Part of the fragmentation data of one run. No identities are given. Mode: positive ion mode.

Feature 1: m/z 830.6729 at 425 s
strong (>30%): 772.620
medium (5-30%): 184.073 534.525 552.532
weak (<5%): 264.267 279.093 516.512 631.543 645.581 770.506

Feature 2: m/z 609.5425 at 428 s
strong (>30%): 338.280 574.493
medium (5-30%): 311.259 312.261 337.267 337.283 364.288 592.497 592.526
weak (<5%): 286.254

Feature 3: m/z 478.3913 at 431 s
strong (>30%): 88.113
medium (5-30%): 461.304
weak (<5%): 443.260

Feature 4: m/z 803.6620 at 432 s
strong (>30%): 803.661
medium (5-30%): 184.073 579.536
weak (<5%): 385.273 386.274 413.265 415.327 662.562 774.569 785.661

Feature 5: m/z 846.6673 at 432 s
strong (>30%): 788.618
medium (5-30%): 184.073 846.666

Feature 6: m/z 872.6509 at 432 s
strong (>30%): 814.635
medium (5-30%): 184.073
weak (<5%): 812.483

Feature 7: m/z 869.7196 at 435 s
strong (>30%): 811.670
medium (5-30%): 184.074 869.721
weak (<5%): 684.601 793.657

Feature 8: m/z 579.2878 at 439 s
strong (>30%): 301.141
medium (5-30%): 579.296
weak (<5%): 561.546

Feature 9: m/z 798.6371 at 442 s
strong (>30%): 184.073 657.573
medium (5-30%): 391.285 655.569 656.573
weak (<5%): 149.023 279.156 739.535 781.645 781.671

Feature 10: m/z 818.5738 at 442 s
strong (>30%): 818.580
medium (5-30%): 633.582 677.544 760.590 775.526
weak (<5%): 164.007 184.073 655.563 759.527 760.548

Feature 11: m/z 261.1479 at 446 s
strong (>30%): 98.974 99.978 140.002 141.007
medium (5-30%): 141.034 158.989 159.026 160.039 201.065 226.188

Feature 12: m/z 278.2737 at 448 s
strong (>30%): 149.024
medium (5-30%): 158.012 205.087
weak (<5%): 93.034 98.976 121.028 159.024 219.115 243.119

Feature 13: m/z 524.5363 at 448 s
strong (>30%): 268.301 524.541
medium (5-30%): 286.307 506.532 507.518
weak (<5%): 256.260 286.321 507.429 507.491 507.540

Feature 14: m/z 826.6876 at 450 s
strong (>30%): 826.679
medium (5-30%): 184.073
weak (<5%): 185.077 627.542 641.594 685.599 768.626 783.537 791.653 808.673

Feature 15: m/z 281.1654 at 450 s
strong (>30%): 149.023 150.027 151.028
medium (5-30%): 205.085 206.088 207.091 281.166
weak (<5%): 121.030 122.032 123.034

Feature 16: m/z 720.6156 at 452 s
strong (>30%): 579.533 685.575
medium (5-30%): 59.062 184.074 605.559 611.521
weak (<5%): 253.261 685.648 703.526 703.591

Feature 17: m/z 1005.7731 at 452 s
strong (>30%): 615.495 1005.764
medium (5-30%): 413.258 413.276 947.692
weak (<5%): 604.608 605.582 820.662 929.690 988.822

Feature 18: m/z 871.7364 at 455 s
strong (>30%): 813.685
medium (5-30%): 184.073 871.739
weak (<5%): 795.675 814.688

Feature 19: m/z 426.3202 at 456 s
strong (>30%): 426.318
medium (5-30%): 162.946 222.019 264.272 417.311
weak (<5%): 136.928 321.207 411.307 417.805 417.824

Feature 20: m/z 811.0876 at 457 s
strong (>30%): 184.073 627.587 628.595 751.580 752.576 787.666
medium (5-30%): 626.583 670.600 750.577 776.592

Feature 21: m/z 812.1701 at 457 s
strong (>30%): 184.071 627.534 753.570 787.672 788.664 809.650 810.661 812.162
medium (5-30%): 750.572 752.574

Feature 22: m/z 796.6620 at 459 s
strong (>30%): 616.602 778.655 796.658
medium (5-30%): 264.269 598.593 634.614 655.568
weak (<5%): 184.073 250.252 600.608

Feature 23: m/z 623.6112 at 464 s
strong (>30%): 623.616
medium (5-30%): 59.063 325.267 339.293 589.517
weak (<5%): 565.554 565.571 589.553 606.575 607.548

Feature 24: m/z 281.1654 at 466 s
strong (>30%): 149.022 150.026 151.028
medium (5-30%): 206.088 207.091 281.164
weak (<5%): 121.027 122.032 123.034 205.084

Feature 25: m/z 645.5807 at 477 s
strong (>30%): 387.289 388.293 628.535
medium (5-30%): 311.239 312.241 361.276 362.279 385.274 386.277 610.530

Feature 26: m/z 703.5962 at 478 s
strong (>30%): 184.074 618.518
medium (5-30%): 59.063 303.219 339.302 602.576 602.596 617.494 643.519 701.361

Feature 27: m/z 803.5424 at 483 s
strong (>30%): 184.073 413.266 803.551
weak (<5%): 185.077 785.691

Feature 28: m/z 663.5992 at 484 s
strong (>30%): 341.304 342.309 628.536 646.547
medium (5-30%): 270.229 287.235 288.241 361.273 362.276 607.392

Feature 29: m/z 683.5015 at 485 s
strong (>30%): 341.018 355.073 429.093 683.496
medium (5-30%): 221.083 266.995 281.053 295.102 648.638 666.462

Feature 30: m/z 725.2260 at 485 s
strong (>30%): 335.124 335.139 361.272 362.284 364.262 365.269 413.261 542.477 584.519 665.450

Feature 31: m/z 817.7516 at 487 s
strong (>30%): 184.073 185.076
medium (5-30%): 186.077 799.692 815.103
weak (<5%): 124.999

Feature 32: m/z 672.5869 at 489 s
strong (>30%): 387.289 637.559 655.565 672.595
medium (5-30%): 313.254 389.303 654.620
weak (<5%): 262.253 264.268 295.242

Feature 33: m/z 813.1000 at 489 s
strong (>30%): 184.073 628.540
medium (5-30%): 207.997 341.306 627.532 633.634 650.649 651.659 795.687
weak (<5%): 632.637

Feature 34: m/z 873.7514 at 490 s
strong (>30%): 815.702
medium (5-30%): 184.073

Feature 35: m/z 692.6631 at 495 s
strong (>30%): 414.269 577.517 692.663
medium (5-30%): 59.062 301.141 302.145 413.266 657.580 675.581
weak (<5%): 675.491

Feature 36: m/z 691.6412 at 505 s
strong (>30%): 301.141 413.267 674.580
medium (5-30%): 341.307 342.309 389.305 390.309 656.571
weak (<5%): 576.516 605.605

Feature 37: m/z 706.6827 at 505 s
strong (>30%): 706.682
medium (5-30%): 59.063 630.619
weak (<5%): 264.269 605.616 612.596 648.627 704.426

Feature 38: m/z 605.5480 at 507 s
strong (>30%): 264.268 265.272 587.596
medium (5-30%): 252.268 253.269 282.280 283.282 575.594

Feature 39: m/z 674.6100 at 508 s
strong (>30%): 657.578 674.615
medium (5-30%): 341.284 388.293 389.300 415.320 639.568 656.632
weak (<5%): 264.264 638.626

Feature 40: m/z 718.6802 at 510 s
strong (>30%): 577.519 603.532 701.614 718.681
medium (5-30%): 184.073 342.306 633.529 683.591 700.643 701.520

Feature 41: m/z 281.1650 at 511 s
strong (>30%): 149.023 150.026 151.028
medium (5-30%): 206.089 207.091 281.165
weak (<5%): 121.029 122.032 123.033 205.087

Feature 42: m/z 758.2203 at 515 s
strong (>30%): 758.222
medium (5-30%): 281.052 341.018 355.070 429.089 503.105
weak (<5%): 184.072 207.033 221.085 415.038

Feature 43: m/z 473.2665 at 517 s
strong (>30%): 413.266 473.263
medium (5-30%): 59.063 88.113 301.136 414.269
weak (<5%): 295.192 413.197 415.283 455.456

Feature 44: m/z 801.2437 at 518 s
strong (>30%): 184.073 658.612 660.665 801.245
medium (5-30%): 392.286 642.657 741.446 741.609 766.595 783.650

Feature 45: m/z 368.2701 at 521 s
strong (>30%): 88.113 89.117 368.267
medium (5-30%): 90.118 323.320
weak (<5%): 199.964 266.991 350.235 351.251 351.332

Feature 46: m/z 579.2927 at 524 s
strong (>30%): 301.141
medium (5-30%): 579.291

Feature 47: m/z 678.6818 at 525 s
strong (>30%): 661.604 678.676
medium (5-30%): 418.339 419.344 563.503 563.537 580.540 643.593 660.661 661.455

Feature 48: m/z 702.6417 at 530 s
strong (>30%): 685.613
medium (5-30%): 255.213 283.262 339.292 417.337 443.356 561.526 634.646 667.596 667.621

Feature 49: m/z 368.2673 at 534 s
strong (>30%): 88.113 89.117 368.269
medium (5-30%): 90.119 199.961 323.313 351.245
weak (<5%): 90.089 266.975 326.195

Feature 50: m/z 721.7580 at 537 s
strong (>30%): 721.753
medium (5-30%): 88.113 397.274 606.554 634.653 686.615 704.627
weak (<5%): 59.063 422.371 580.536

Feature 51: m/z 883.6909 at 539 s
strong (>30%): 883.692
medium (5-30%): 729.562 793.613
weak (<5%): 59.063 197.081 235.096 237.110 309.184 761.600 851.672

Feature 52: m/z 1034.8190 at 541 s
strong (>30%): 627.534 1034.812
weak (<5%): 310.310 341.303 408.284 1017.912

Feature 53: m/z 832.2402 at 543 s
strong (>30%): 832.244
medium (5-30%): 281.051 355.071 691.662
weak (<5%): 221.083 341.019 415.037 429.091 503.111 577.123

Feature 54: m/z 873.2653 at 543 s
strong (>30%): 873.269
medium (5-30%): 688.639 855.775
weak (<5%): 59.062 184.070 574.455 687.615 786.602 856.709 856.749

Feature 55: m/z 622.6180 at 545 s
strong (>30%): 268.299 604.638
medium (5-30%): 286.310 354.373 605.616
weak (<5%): 254.283 282.314 311.296 338.341 620.671

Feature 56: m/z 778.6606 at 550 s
strong (>30%): 743.615 778.659
medium (5-30%): 221.048 473.329 696.595 725.613 761.631
weak (<5%): 193.016 461.290 642.629

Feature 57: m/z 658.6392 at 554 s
strong (>30%): 640.630
medium (5-30%): 360.353 658.647

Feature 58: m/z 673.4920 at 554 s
strong (>30%): 638.620
medium (5-30%): 358.343
weak (<5%): 575.505 636.586 638.484 639.638 655.632 655.662 656.613 673.495

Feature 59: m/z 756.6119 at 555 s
strong (>30%): 696.580 756.607
medium (5-30%): 337.241
weak (<5%): 397.292 416.307 636.536 696.412 721.662 739.643 754.160

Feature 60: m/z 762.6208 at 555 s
strong (>30%): 680.622 762.623
medium (5-30%): 577.519 702.606
weak (<5%): 184.074 343.261 491.410 519.442 547.477

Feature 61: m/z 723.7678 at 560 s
strong (>30%): 663.454 688.645 705.695 723.764
medium (5-30%): 88.114 551.325 608.562 687.679 688.620 706.654

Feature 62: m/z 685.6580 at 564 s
strong (>30%): 685.659
medium (5-30%): 612.565
weak (<5%): 197.081 385.353 391.275 426.406 440.379 546.515 650.616 650.647

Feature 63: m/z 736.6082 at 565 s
strong (>30%): 701.575 736.601
medium (5-30%): 179.000 431.284 551.496 551.521 683.565 719.591 719.702
weak (<5%): 687.654

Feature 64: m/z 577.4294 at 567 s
strong (>30%): 577.428
medium (5-30%): 197.081
weak (<5%): 135.119 169.086 175.147 177.161 237.114 281.163 541.570 559.425

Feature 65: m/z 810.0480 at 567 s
strong (>30%): 184.071 625.521 792.679
medium (5-30%): 207.994 552.521 750.549 759.579 775.601 775.633 792.655

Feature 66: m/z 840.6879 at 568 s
strong (>30%): 655.564 840.685
weak (<5%): 197.081 551.502 763.506 775.513 775.546 793.554 805.728 823.748

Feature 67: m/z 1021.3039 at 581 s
strong (>30%): 1021.310
weak (<5%): 59.062 631.558 838.812 936.465 961.400 986.844 1003.844 1003.871 1003.911

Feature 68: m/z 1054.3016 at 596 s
strong (>30%): 1054.297
medium (5-30%): 281.051 355.071 429.092
weak (<5%): 184.072 221.085 341.020 415.040 503.104 811.683

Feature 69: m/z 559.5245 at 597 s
strong (>30%): 559.523
weak (<5%): 57.071 81.068 123.117 280.134 281.184 417.796 522.983 523.483

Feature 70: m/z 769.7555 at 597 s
strong (>30%): 496.445 523.473 524.477
medium (5-30%): 495.440 509.459 510.461 538.493 552.514 696.677
weak (<5%): 628.532

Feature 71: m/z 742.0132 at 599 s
strong (>30%): 742.008
medium (5-30%): 577.849 659.930
weak (<5%): 287.238 341.304 547.009 576.844 627.542 658.918 725.515

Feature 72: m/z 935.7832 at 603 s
strong (>30%): 935.791
medium (5-30%): 875.674
weak (<5%): 59.062 562.501 587.507 588.509 638.523 853.721 877.732 918.774

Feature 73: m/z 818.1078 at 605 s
strong (>30%): 545.460 547.474 549.496 551.499 633.586
medium (5-30%): 520.527 633.547 760.638 782.692 783.701

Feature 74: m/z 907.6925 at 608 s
strong (>30%): 825.696
medium (5-30%): 563.500
weak (<5%): 569.461 634.529 653.549 826.724 889.805 890.829 890.876 891.749

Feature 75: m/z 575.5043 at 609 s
strong (>30%): 575.503
medium (5-30%): 149.023 205.086 279.159 280.162
weak (<5%): 150.027 206.090 237.221 296.187 297.192

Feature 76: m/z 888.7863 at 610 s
strong (>30%): 888.787
weak (<5%): 59.063 565.506 582.840 583.843 584.850 615.901 871.754

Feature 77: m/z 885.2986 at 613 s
strong (>30%): 563.505 564.507 612.508 626.524 868.750
medium (5-30%): 537.487 538.490 611.501 625.516 885.291

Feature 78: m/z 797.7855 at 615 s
strong (>30%): 523.472 524.475 551.504 552.507
medium (5-30%): 538.492 724.698
weak (<5%): 239.237 537.489 658.653 795.214

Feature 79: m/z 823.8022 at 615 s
strong (>30%): 523.474 524.477 549.488 550.492 551.503 552.507 578.524
medium (5-30%): 564.509 577.521 806.733

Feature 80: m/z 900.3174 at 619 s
strong (>30%): 552.507 553.511 577.520 578.523 579.526 625.519 626.524 627.528 883.769
medium (5-30%): 551.502

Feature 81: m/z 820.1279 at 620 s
strong (>30%): 547.471 549.492
medium (5-30%): 473.326 534.518 547.520 548.499 548.524 563.498 575.499 803.722

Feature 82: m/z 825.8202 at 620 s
strong (>30%): 550.493 551.497 552.501 553.512 554.514
medium (5-30%): 525.479 549.488 579.526 580.525 752.728

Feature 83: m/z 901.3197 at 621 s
strong (>30%): 578.523 579.527 580.531 601.519 602.525 604.541 627.534 628.535 630.546 884.775

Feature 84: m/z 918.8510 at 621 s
strong (>30%): 613.892 614.896
medium (5-30%): 88.113 612.889 615.901 918.848
weak (<5%): 611.930 916.424

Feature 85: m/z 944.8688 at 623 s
strong (>30%): 944.859
medium (5-30%): 88.113
weak (<5%): 597.530 599.539 623.537 843.732 927.803

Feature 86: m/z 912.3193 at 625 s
strong (>30%): 607.855 608.861 609.868 912.316
medium (5-30%): 565.519 610.874 611.879 612.886 639.533 895.777

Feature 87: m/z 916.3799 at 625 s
strong (>30%): 611.880 612.886 613.892
medium (5-30%): 610.875 614.898
weak (<5%): 609.874 609.931 615.899 913.413

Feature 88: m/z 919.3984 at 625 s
strong (>30%): 613.893 614.896
medium (5-30%): 612.891 615.905
weak (<5%): 616.902 916.422

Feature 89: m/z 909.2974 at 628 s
strong (>30%): 561.523 562.529 638.560 892.784 909.299
medium (5-30%): 102.128 605.845 610.529 624.506 637.556

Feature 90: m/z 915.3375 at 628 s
strong (>30%): 610.873 611.880 915.335
medium (5-30%): 612.885 613.889
weak (<5%): 593.546 609.870 615.538 616.538 830.733

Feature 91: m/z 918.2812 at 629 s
strong (>30%): 613.893
medium (5-30%): 612.886 614.898
weak (<5%): 611.888 915.415

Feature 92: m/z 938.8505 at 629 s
strong (>30%): 591.535 617.551 637.520 639.534 651.538 653.551 856.743 921.794
medium (5-30%): 625.520 665.551

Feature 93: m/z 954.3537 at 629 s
strong (>30%): 604.540 605.541 654.556 655.557 937.814
medium (5-30%): 576.507 607.564 653.550 682.593 683.590

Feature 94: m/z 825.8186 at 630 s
strong (>30%): 551.504 552.507
medium (5-30%): 523.475 524.478 580.541 752.730
weak (<5%): 239.237 553.513 579.536 823.148

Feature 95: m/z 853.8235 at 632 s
strong (>30%): 552.506 553.512 554.515 578.525 579.527 580.531
medium (5-30%): 551.500 577.521 581.543 582.546

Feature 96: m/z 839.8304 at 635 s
strong (>30%): 552.509 565.521 566.524
medium (5-30%): 537.489 538.493 551.506 579.537 580.541 766.747
weak (<5%): 594.554

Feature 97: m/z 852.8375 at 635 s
strong (>30%): 551.501 552.510 553.512 578.525 579.529
medium (5-30%): 549.491 550.494 577.522 580.540 581.544

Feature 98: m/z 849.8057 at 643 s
strong (>30%): 849.796
medium (5-30%): 549.500 550.512 562.530 576.511 577.533 578.537
weak (<5%): 564.508 575.505 832.798

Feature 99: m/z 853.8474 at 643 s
strong (>30%): 551.504 552.508 579.535 580.538
weak (<5%): 239.237 565.521 566.524 608.569 780.762 851.090

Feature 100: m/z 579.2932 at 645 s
strong (>30%): 301.142
medium (5-30%): 579.293

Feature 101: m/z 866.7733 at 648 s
strong (>30%): 579.534
medium (5-30%): 253.253 580.546 581.116 581.475
weak (<5%): 565.522 577.691 580.923 581.299 593.551

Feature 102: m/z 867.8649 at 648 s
strong (>30%): 579.534 580.538
weak (<5%): 253.253 254.256 566.523 578.688 581.540 582.120 594.554 865.050

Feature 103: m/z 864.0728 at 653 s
strong (>30%): 563.540 564.543 589.556 590.559
medium (5-30%): 565.545 577.520 578.523 591.566 592.574 846.802

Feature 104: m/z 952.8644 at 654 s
strong (>30%): 867.773 952.853
medium (5-30%): 845.547 871.780 935.838
weak (<5%): 551.503 575.540 679.639 681.581 892.739

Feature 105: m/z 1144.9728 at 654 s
strong (>30%): 579.534 866.814 1144.960
medium (5-30%): 867.748 867.817 935.558 995.627 996.644 1049.641 1050.668

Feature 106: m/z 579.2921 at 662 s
strong (>30%): 301.141
medium (5-30%): 579.291

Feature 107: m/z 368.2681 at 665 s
strong (>30%): 88.112 89.116 368.268
medium (5-30%): 90.120
weak (<5%): 102.127 149.024 199.969 259.240 323.319 351.248

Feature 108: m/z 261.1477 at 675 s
strong (>30%): 98.976 140.001 159.034 201.071 242.970
medium (5-30%): 158.995 201.056 202.108 243.152 244.139

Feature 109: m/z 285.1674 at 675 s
strong (>30%): 285.168
medium (5-30%): 88.114 142.085 155.031 165.004 181.017 226.997 229.102
weak (<5%): 201.127 266.982

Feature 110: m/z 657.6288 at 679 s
strong (>30%): 657.630
medium (5-30%): 640.423
weak (<5%): 123.116 282.016 309.048 310.050 440.380 592.371 621.094 621.573

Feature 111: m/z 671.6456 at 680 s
strong (>30%): 671.646
medium (5-30%): 393.296 551.506 573.488
weak (<5%): 123.117 301.144 635.100 635.591 635.611 669.335

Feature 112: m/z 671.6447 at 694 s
strong (>30%): 671.645
medium (5-30%): 551.505 573.484
weak (<5%): 123.117 301.140 393.298 635.103 635.602 669.489

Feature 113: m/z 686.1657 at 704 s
strong (>30%): 391.285 686.162
medium (5-30%): 149.023 205.086 279.159
weak (<5%): 123.116 167.034 261.148 408.312 649.618

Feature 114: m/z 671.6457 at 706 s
strong (>30%): 671.645
medium (5-30%): 551.506 573.486
weak (<5%): 123.117 393.297 635.099 635.604 669.496 670.000

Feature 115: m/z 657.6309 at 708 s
strong (>30%): 657.628
weak (<5%): 123.117 310.048 440.387 559.461 592.376 621.087 621.582 622.416 640.447

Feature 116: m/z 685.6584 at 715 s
strong (>30%): 685.661
weak (<5%): 123.116 149.023 391.285 440.384 467.415 468.406 649.114 649.617 683.474

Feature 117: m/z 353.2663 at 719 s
strong (>30%): 74.097 353.262
medium (5-30%): 75.101 248.978
weak (<5%): 88.113 127.085 232.917 266.184 270.107 270.141

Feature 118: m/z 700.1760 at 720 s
strong (>30%): 700.178
medium (5-30%): 580.536 602.520
weak (<5%): 123.115 537.497 601.508 640.162 663.629 664.133 683.499

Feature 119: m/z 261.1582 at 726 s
strong (>30%): 98.976 201.062 242.971
medium (5-30%): 99.979 140.001 141.005 158.995 159.035 159.996 160.036

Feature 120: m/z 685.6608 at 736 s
strong (>30%): 685.660
weak (<5%): 123.117 391.283 468.413 649.117 649.616 683.471

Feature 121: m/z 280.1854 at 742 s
strong (>30%): 149.023 150.026
medium (5-30%): 205.086 206.089
weak (<5%): 93.034 121.028 122.032

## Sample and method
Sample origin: Mus musculus
Study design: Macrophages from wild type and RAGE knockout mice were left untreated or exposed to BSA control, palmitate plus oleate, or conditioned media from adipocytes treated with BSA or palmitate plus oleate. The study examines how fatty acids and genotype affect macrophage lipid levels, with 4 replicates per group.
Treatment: adipocyte conditioned medium, BSA
Material: macrophages
Method: QTOF positive mode
Genotype: wild type
Dataset: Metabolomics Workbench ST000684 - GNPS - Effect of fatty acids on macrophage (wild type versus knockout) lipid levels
